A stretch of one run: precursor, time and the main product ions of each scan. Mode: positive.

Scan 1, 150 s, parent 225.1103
m/z intensité
70.0655 26
86.0966 20
93.0700 15
95.0856 16
100.1122 29
105.0701 32
107.0857 17
119.0860 15
137.0600 17
149.0599 32
149.0963 28
161.0963 24
164.0708 15
165.0549 16
166.0865 19
179.0707 19
179.1186 24
180.1025 27
207.1132 31
208.0970 24
209.0816 26
225.1102 100

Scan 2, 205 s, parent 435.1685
m/z intensité
215.0260 2
247.0522 100
248.0556 15
249.0491 16

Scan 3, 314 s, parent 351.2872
m/z intensité
65.0493 4
67.0547 5
80.9482 5
81.0701 11
83.8725 4
91.0545 5
93.0700 5
109.1014 8
118.9172 4
123.0808 6
123.1173 6
133.1016 5
135.0807 5
177.9550 4
246.7967 4
351.2872 100

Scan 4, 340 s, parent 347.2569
m/z intensité
69.0703 7
80.9481 8
81.0701 8
86.0969 8
90.9768 15
91.8878 7
91.8903 7
95.0856 12
99.0443 8
121.1017 10
123.0809 7
171.8134 6
176.8972 5
188.8619 6
197.2304 5
279.2339 6
283.3061 7
284.9962 6
307.1827 5
331.9569 6
342.9276 7
347.2561 100

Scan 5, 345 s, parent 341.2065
m/z intensité
67.0546 1
69.0701 1
81.0700 1
93.0699 1
95.0855 2
109.1014 2
121.1014 1
123.1171 1
133.1016 1
147.0807 1
151.0393 1
163.0753 1
179.0015 1
191.0015 1
202.0845 1
277.1108 1
283.1648 1
295.1212 1
323.2724 1
341.2065 100

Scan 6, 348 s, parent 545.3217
m/z intensité
55.0547 6
71.0859 13
81.0701 10
85.1013 7
89.0598 17
91.8894 14
95.0856 9
99.0808 6
105.0699 6
121.0649 9
133.0865 8
148.0041 9
165.0912 7
202.2335 6
207.1748 6
207.7864 6
239.1650 6
341.2070 10
349.8899 6
476.8687 6
505.9058 6
545.3222 100

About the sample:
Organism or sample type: Homo sapiens
Acquired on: Q Exactive
Preparation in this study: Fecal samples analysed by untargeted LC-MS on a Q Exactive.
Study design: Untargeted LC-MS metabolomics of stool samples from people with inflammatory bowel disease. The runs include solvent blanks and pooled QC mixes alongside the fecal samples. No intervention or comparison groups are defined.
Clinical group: inflammatory bowel disease
Material: feces
Project: IBD Stool Samples Metabolomics
Tags: metabolomics, LCMS, Untargeted Metabolomics, Stool
